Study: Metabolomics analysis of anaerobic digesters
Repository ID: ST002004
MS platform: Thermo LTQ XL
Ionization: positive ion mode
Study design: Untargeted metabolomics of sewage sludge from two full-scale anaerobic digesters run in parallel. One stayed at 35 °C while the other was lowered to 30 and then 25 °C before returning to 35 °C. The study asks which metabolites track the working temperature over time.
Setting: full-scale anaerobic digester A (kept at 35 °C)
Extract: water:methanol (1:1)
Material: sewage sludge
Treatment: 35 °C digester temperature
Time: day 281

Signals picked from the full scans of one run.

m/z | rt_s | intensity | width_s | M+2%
80.993 | 1181 | 1.1e4 | 21 | -
158.996 | 1182 | 1.1e5 | 38 | -
98.975 | 1182 | 1.5e4 | 5 | -
568.333 | 1182 | 8.2e3 | 8 | -
105.042 | 1183 | 8.9e3 | 10 | -
164.104 | 1184 | 2.3e4 | 29 | -
164.140 | 1184 | 1.5e4 | 20 | -
164.080 | 1184 | 1.5e4 | 26 | -
172.152 | 1184 | 8.5e3 | 7 | -
158.986 | 1185 | 1.0e4 | 37 | -
109.076 | 1185 | 8.4e3 | 61 | -
64.015 | 1186 | 2.7e5 | 10 | -
140.002 | 1187 | 3.0e5 | 16 | -
77.071 | 1187 | 1.4e4 | 16 | -
411.322 | 1187 | 9.1e3 | 9 | -
165.109 | 1187 | 2.3e5 | 22 | -
286.122 | 1187 | 1.2e4 | 5 | -
524.306 | 1187 | 8.7e3 | 13 | -
164.113 | 1188 | 6.9e4 | 28 | -
120.966 | 1188 | 3.4e4 | 88 | -
138.938 | 1188 | 1.4e4 | 30 | -
164.140 | 1188 | 1.3e4 | 16 | -
83.060 | 1188 | 1.1e4 | 10 | -
286.106 | 1188 | 1.1e4 | 13 | -
391.224 | 1188 | 7.8e3 | 4 | -
64.015 | 1191 | 2.9e5 | 6 | -
287.117 | 1191 | 1.1e5 | 13 | -
117.113 | 1191 | 1.9e4 | 23 | -
358.368 | 1191 | 1.2e4 | 31 | -
217.049 | 1192 | 1.2e4 | 27 | -
167.110 | 1193 | 9.8e3 | 26 | -
213.934 | 1193 | 9.7e3 | 34 | -
164.123 | 1193 | 9.5e3 | 26 | -
503.376 | 1193 | 7.5e3 | 36 | -
95.023 | 1194 | 8.0e3 | 6 | -
207.159 | 1194 | 7.8e3 | 24 | -
287.117 | 1195 | 1.0e5 | 40 | -
192.141 | 1195 | 5.2e4 | 160 | -
463.302 | 1195 | 1.4e4 | 19 | -
325.073 | 1195 | 1.4e4 | 17 | -
268.102 | 1195 | 1.2e4 | 6 | -
289.113 | 1196 | 9.2e3 | 13 | -
480.280 | 1196 | 9.0e3 | 45 | -
155.154 | 1196 | 8.6e3 | 25 | -
150.094 | 1196 | 1.4e4 | 32 | -
117.113 | 1196 | 1.3e4 | 10 | -
124.095 | 1197 | 2.4e4 | 4 | -
204.995 | 1199 | 1.5e4 | 21 | -
288.117 | 1199 | 1.1e4 | 13 | -
218.996 | 1200 | 1.3e4 | 13 | -
114.091 | 1201 | 1.4e4 | 13 | -
286.107 | 1202 | 1.4e4 | 31 | -
200.019 | 1202 | 9.3e3 | 13 | -
165.965 | 1203 | 8.1e3 | 9 | -
325.072 | 1204 | 1.3e4 | 13 | -
240.999 | 1204 | 1.1e4 | 39 | -
406.203 | 1204 | 7.8e3 | 19 | -
155.154 | 1204 | 7.8e3 | 5 | -
139.991 | 1205 | 8.6e3 | 13 | -
158.984 | 1205 | 8.4e3 | 43 | -
114.892 | 1206 | 1.1e4 | 20 | -
83.060 | 1206 | 1.0e4 | 13 | -
98.975 | 1206 | 1.0e4 | 24 | -
60.057 | 1206 | 9.7e3 | 16 | -
398.002 | 1206 | 8.7e3 | 15 | -
288.117 | 1207 | 1.2e4 | 14 | -
414.953 | 1207 | 9.4e3 | 18 | -
64.015 | 1208 | 2.9e5 | 7 | -
146.093 | 1208 | 1.6e4 | 28 | -
104.992 | 1209 | 1.0e4 | 30 | -
302.305 | 1210 | 1.1e4 | 40 | -
164.113 | 1211 | 5.9e4 | 13 | -
59.059 | 1211 | 2.9e4 | 10 | -
164.122 | 1211 | 1.1e4 | 21 | -
243.287 | 1212 | 1.1e4 | 44 | -
165.109 | 1213 | 2.4e5 | 10 | -
378.321 | 1213 | 9.4e3 | 25 | -
168.123 | 1213 | 8.2e3 | 6 | -
325.073 | 1214 | 1.9e4 | 8 | -
286.121 | 1214 | 1.2e4 | 9 | -
326.066 | 1214 | 1.1e4 | 22 | -
204.141 | 1215 | 1.3e4 | 18 | -
217.049 | 1216 | 8.5e3 | 19 | -
96.921 | 1218 | 8.1e3 | 25 | -
104.107 | 1219 | 1.2e4 | 85 | -
164.106 | 1221 | 4.7e4 | 13 | -
158.012 | 1221 | 4.5e4 | 7 | -
463.302 | 1222 | 1.9e4 | 28 | -
326.067 | 1222 | 1.3e4 | 45 | -
164.123 | 1222 | 1.1e4 | 13 | -
286.107 | 1224 | 1.4e4 | 24 | -
398.001 | 1224 | 1.2e4 | 13 | -
316.001 | 1224 | 8.6e3 | 5 | -
267.172 | 1224 | 7.9e3 | 5 | -
77.004 | 1224 | 7.9e3 | 12 | -
164.107 | 1225 | 5.7e4 | 4 | -
158.012 | 1225 | 4.4e4 | 43 | -
325.073 | 1225 | 1.6e4 | 12 | -
155.154 | 1225 | 8.0e3 | 17 | -
164.119 | 1226 | 1.5e4 | 13 | -
114.893 | 1226 | 8.4e3 | 33 | -
146.094 | 1227 | 1.9e4 | 8 | -
117.113 | 1227 | 1.9e4 | 10 | -
124.095 | 1227 | 1.0e4 | 12 | -
164.140 | 1228 | 1.4e4 | 10 | -
218.996 | 1228 | 1.4e4 | 19 | -
164.123 | 1228 | 9.5e3 | 10 | -
81.988 | 1229 | 3.0e4 | 27 | -
384.082 | 1229 | 2.0e4 | 4 | -
325.072 | 1231 | 1.2e4 | 8 | -
164.140 | 1231 | 1.5e4 | 17 | -
338.967 | 1231 | 1.1e4 | 11 | -
140.002 | 1232 | 2.7e5 | 12 | -
146.099 | 1232 | 1.5e4 | 17 | -
286.122 | 1232 | 1.2e4 | 8 | -
164.080 | 1233 | 1.7e4 | 33 | -
204.995 | 1233 | 1.2e4 | 26 | -
165.965 | 1233 | 9.1e3 | 12 | -
480.280 | 1233 | 8.2e3 | 18 | -
414.953 | 1233 | 7.7e3 | 10 | -
164.107 | 1234 | 8.5e4 | 10 | -
59.061 | 1234 | 3.4e4 | 6 | -
286.120 | 1234 | 1.9e4 | 13 | -
286.107 | 1234 | 1.8e4 | 4 | -
114.091 | 1234 | 1.4e4 | 19 | -
200.019 | 1234 | 1.1e4 | 8 | -
105.042 | 1236 | 1.2e4 | 33 | -
165.109 | 1239 | 2.8e5 | 22 | -
96.921 | 1239 | 9.6e3 | 18 | -
118.086 | 1240 | 3.3e4 | 10 | -
199.180 | 1240 | 7.9e3 | 22 | -
268.097 | 1241 | 1.8e4 | 9 | -
64.015 | 1242 | 2.7e5 | 5 | -
163.968 | 1242 | 1.1e4 | 26 | -
217.049 | 1242 | 1.1e4 | 6 | -
158.986 | 1242 | 1.0e4 | 19 | -
60.057 | 1243 | 9.6e3 | 40 | -
146.093 | 1244 | 2.1e4 | 7 | -
114.091 | 1245 | 1.8e4 | 12 | -
503.377 | 1245 | 1.3e4 | 27 | -
130.058 | 1245 | 7.7e3 | 14 | -
164.106 | 1246 | 7.3e4 | 13 | -
286.120 | 1246 | 1.7e4 | 14 | -
222.163 | 1246 | 8.9e3 | 10 | -
140.001 | 1249 | 2.1e5 | 8 | -
302.305 | 1249 | 9.5e3 | 21 | -
325.073 | 1249 | 1.5e4 | 27 | -
200.026 | 1250 | 9.2e3 | 11 | -
64.015 | 1251 | 2.8e5 | 10 | -
112.896 | 1251 | 2.3e4 | 6 | -
547.403 | 1251 | 8.3e3 | 51 | -
213.934 | 1251 | 8.2e3 | 28 | -
294.929 | 1252 | 1.1e4 | 8 | -
104.992 | 1252 | 1.1e4 | 25 | -
81.044 | 1252 | 9.9e3 | 18 | -
77.071 | 1253 | 1.4e4 | 4 | -
146.095 | 1253 | 1.2e4 | 13 | -
378.321 | 1253 | 7.6e3 | 21 | -
140.002 | 1255 | 2.0e5 | 31 | -
114.091 | 1255 | 1.6e4 | 23 | -
101.071 | 1256 | 7.7e4 | 49 | -
164.107 | 1256 | 6.3e4 | 10 | -
194.117 | 1256 | 7.8e3 | 19 | -
151.096 | 1257 | 8.7e3 | 37 | -
268.095 | 1257 | 7.6e3 | 7 | -
105.042 | 1258 | 1.3e4 | 7 | -
183.047 | 1258 | 1.0e4 | 17 | -
268.098 | 1258 | 2.0e4 | 22 | -
83.060 | 1258 | 9.1e3 | 50 | -
114.893 | 1258 | 8.9e3 | 28 | -
289.113 | 1258 | 7.7e3 | 32 | -
118.086 | 1259 | 4.1e4 | 13 | -
288.117 | 1260 | 1.3e4 | 40 | -
64.015 | 1262 | 2.4e5 | 11 | -
325.072 | 1262 | 1.6e4 | 14 | -
124.086 | 1263 | 9.3e3 | 24 | -
98.975 | 1264 | 9.4e3 | 59 | -
165.109 | 1265 | 3.0e5 | 10 | -
164.107 | 1265 | 8.0e4 | 11 | -
207.159 | 1265 | 8.2e3 | 35 | -
286.107 | 1266 | 1.6e4 | 25 | -
242.087 | 1266 | 1.2e4 | 15 | -
247.209 | 1266 | 8.4e3 | 13 | -
164.106 | 1268 | 6.1e4 | 12 | -
117.113 | 1268 | 3.0e4 | 13 | -
112.896 | 1268 | 2.0e4 | 9 | -
178.125 | 1270 | 2.6e4 | 80 | -
164.089 | 1270 | 7.7e3 | 6 | -
507.328 | 1271 | 1.1e4 | 12 | -
287.117 | 1273 | 1.1e5 | 177 | -
268.098 | 1275 | 2.2e4 | 5 | -
326.069 | 1275 | 1.2e4 | 6 | -
328.321 | 1275 | 1.1e4 | 31 | -
482.405 | 1275 | 1.0e4 | 9 | -
158.985 | 1275 | 9.3e3 | 39 | -
193.143 | 1275 | 8.4e3 | 10 | -
286.106 | 1276 | 1.4e4 | 15 | -
325.073 | 1276 | 1.4e4 | 19 | -
218.996 | 1276 | 8.3e3 | 11 | -
165.109 | 1276 | 2.9e5 | 18 | -
